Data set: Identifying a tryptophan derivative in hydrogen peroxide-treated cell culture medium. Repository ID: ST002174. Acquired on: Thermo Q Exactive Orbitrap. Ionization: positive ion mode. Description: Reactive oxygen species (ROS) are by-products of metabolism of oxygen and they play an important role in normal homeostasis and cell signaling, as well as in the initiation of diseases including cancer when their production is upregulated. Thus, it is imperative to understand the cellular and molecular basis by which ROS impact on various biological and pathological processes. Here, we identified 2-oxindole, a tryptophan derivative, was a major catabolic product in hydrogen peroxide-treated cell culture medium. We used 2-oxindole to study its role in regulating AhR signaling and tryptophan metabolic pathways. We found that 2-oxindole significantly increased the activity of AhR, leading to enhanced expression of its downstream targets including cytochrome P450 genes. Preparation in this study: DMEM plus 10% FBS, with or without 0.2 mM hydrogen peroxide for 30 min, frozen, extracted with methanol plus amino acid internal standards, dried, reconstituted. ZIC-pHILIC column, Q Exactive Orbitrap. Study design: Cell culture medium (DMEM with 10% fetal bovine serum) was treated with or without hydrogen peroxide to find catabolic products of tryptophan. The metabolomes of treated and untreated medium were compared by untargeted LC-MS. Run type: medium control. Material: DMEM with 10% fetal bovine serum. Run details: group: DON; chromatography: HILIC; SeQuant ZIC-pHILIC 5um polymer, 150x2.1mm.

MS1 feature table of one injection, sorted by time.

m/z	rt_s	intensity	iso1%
285.2052	175	1.7e5	-
507.1832	175	1.7e5	-
93.0704	175	1.4e5	-
293.1131	175	1.2e5	-
249.1700	175	1.1e5	-
283.1896	175	1.0e5	-
228.2316	175	1.0e5	-
331.1067	175	1.0e5	-
420.2003	175	1.0e5	-
135.1168	175	9.8e4	-
249.1842	175	8.5e4	-
246.1481	177	4.1e5	-
328.2109	177	4.0e5	-
269.2103	177	3.8e5	-
194.1397	177	3.5e5	-
235.1323	177	3.5e5	-
272.1271	177	3.0e5	-
178.1119	177	2.9e5	-
300.0653	177	2.8e5	-
404.0596	177	2.8e5	-
177.1132	177	2.7e5	-
456.3154	177	2.2e5	-
233.1928	177	2.1e5	-
355.2159	177	2.0e5	-
291.1583	177	1.9e5	-
387.0407	177	1.8e5	-
86.5985	177	1.8e5	-
163.0751	177	1.8e5	-
304.2625	177	1.7e5	-
269.1739	177	1.7e5	-
260.1637	177	1.7e5	-
287.2208	177	1.6e5	-
255.1221	177	1.6e5	-
265.1427	177	1.5e5	-
286.3094	177	1.4e5	-
251.1997	177	1.4e5	-
286.1792	177	1.3e5	-
242.2107	177	1.2e5	-
140.1069	177	1.2e5	-
327.2147	177	1.2e5	-
178.6135	177	1.2e5	-
364.2319	177	1.1e5	-
309.1955	177	1.1e5	-
458.3312	177	1.1e5	-
229.1792	177	1.0e5	-
351.2154	177	9.4e4	-
119.0857	177	8.4e4	-
272.1848	179	3.6e5	-
211.1688	179	2.8e5	-
328.1534	179	2.7e5	-
267.1847	179	2.6e5	-
193.1583	179	2.3e5	-
225.1480	179	2.0e5	-
192.1379	179	2.0e5	-
215.1572	179	1.9e5	-
546.3529	179	1.8e5	-
272.2211	179	1.8e5	-
359.9869	179	1.6e5	-
113.0600	179	1.6e5	-
208.0622	179	1.5e5	-
244.2265	179	1.4e5	-
237.1478	179	1.4e5	-
171.1015	179	1.4e5	-
570.3543	179	1.2e5	-
274.1639	179	1.2e5	-
265.1791	179	1.1e5	-
274.2003	179	1.0e5	-
510.3906	179	1.0e5	-
200.2004	179	1.0e5	-
113.0964	179	8.5e4	-
255.1583	181	4.4e5	-
544.3384	181	2.9e5	-
214.1795	181	2.4e5	-
300.2311	181	2.2e5	-
251.1270	181	2.0e5	-
272.1309	181	1.6e5	-
260.0766	181	1.6e5	-
267.0612	181	1.5e5	-
197.1531	181	1.4e5	-
319.1797	181	1.2e5	-
175.1479	181	1.1e5	-
274.0829	182	4.0e5	-
398.2738	182	3.8e5	-
207.1586	182	3.8e5	-
300.2523	182	2.6e5	-
200.1641	182	2.5e5	-
508.3752	182	2.1e5	-
257.0565	182	2.0e5	-
239.1634	182	1.9e5	-
224.1851	182	1.9e5	-
224.1274	182	1.8e5	-
364.1896	182	1.5e5	-
400.2897	182	1.2e5	-
438.2968	182	1.2e5	-
310.1031	182	9.2e4	-
219.1374	182	9.2e4	-
480.3070	182	8.7e4	-
291.1848	182	8.2e4	-
510.3541	184	3.3e5	23
298.1851	184	3.3e5	-
311.2054	184	2.7e5	-
267.1582	184	2.4e5	-
225.2567	184	1.7e5	-
480.3438	184	1.5e5	-
193.1220	184	1.5e5	-
216.1377	184	1.4e5	-
260.1848	184	1.3e5	-
223.1324	184	1.3e5	-
372.2580	184	1.2e5	-
163.1114	184	1.2e5	-
258.1692	184	1.1e5	-
400.3412	184	1.0e5	-
243.1583	184	1.0e5	-
249.1478	184	9.9e4	-
242.1745	184	9.8e4	-
584.4274	184	7.9e4	-
205.1219	184	7.6e4	-
163.1326	186	3.8e5	-
149.0595	186	3.3e5	-
482.3593	186	2.7e5	27
218.1535	186	2.6e5	-
73.0766	186	2.4e5	-
211.0961	186	2.4e5	-
285.0934	186	2.2e5	-
282.0608	186	1.8e5	-
195.1375	186	1.7e5	-
304.1800	186	1.6e5	-
253.9785	186	1.5e5	-
269.0985	186	1.5e5	-
105.0338	186	1.2e5	-
180.0309	186	1.0e5	-
180.1590	186	9.0e4	-
371.3257	186	8.2e4	-
123.0806	187	4.2e5	-
211.1324	187	3.1e5	-
268.2109	187	2.8e5	-
358.9788	187	2.5e5	-
251.9802	187	2.4e5	-
97.0652	187	2.1e5	-
99.0808	187	1.2e5	-
254.1590	187	1.2e5	-
222.0415	187	1.2e5	-
206.1171	187	1.1e5	-
199.1689	187	1.1e5	-
258.2783	187	1.0e5	-
449.3836	187	8.9e4	-
99.0445	187	8.5e4	-
130.0321	189	4.7e5	-
196.1440	189	4.6e5	-
216.1953	189	4.6e5	-
240.1798	189	4.4e5	-
171.1086	189	4.3e5	-
437.3475	189	3.9e5	22
520.3304	189	3.9e5	-
494.3229	189	3.2e5	25
95.0860	189	3.0e5	-
314.2161	189	2.9e5	-
229.1427	189	2.9e5	-
213.2176	189	2.8e5	-
239.0300	189	2.3e5	-
482.3230	189	2.3e5	-
395.3368	189	2.2e5	-
325.2210	189	2.0e5	-
246.1692	189	2.0e5	-
324.2006	189	1.8e5	-
342.2473	189	1.8e5	-
220.1326	189	1.7e5	-
121.1013	189	1.6e5	-
219.0614	189	1.6e5	-
181.1220	189	1.5e5	-
186.1485	189	1.3e5	-
360.9766	189	1.2e5	-
169.1333	189	1.2e5	-
86.0064	189	1.2e5	-
290.2680	189	1.2e5	-
384.2583	189	1.1e5	-
204.1017	189	1.1e5	-
307.1741	189	1.0e5	-
207.1375	189	1.0e5	-
608.3837	189	9.6e4	-
255.0069	189	9.2e4	-
232.1326	189	8.6e4	-
336.2004	189	8.5e4	-
220.1440	190	4.8e5	-
224.0193	190	4.4e5	-
214.1566	190	3.5e5	-
336.1187	190	2.9e5	-
204.1378	190	2.6e5	-
425.3108	190	2.5e5	-
234.1481	190	2.5e5	-
468.3072	190	2.2e5	-
172.1462	190	2.0e5	-
237.1688	190	2.0e5	-
564.3578	190	1.8e5	-
518.3206	190	1.7e5	-
383.3003	190	1.3e5	-
281.1949	190	1.2e5	-
556.3957	190	1.2e5	-
278.1588	190	1.1e5	-
369.3510	190	1.1e5	-
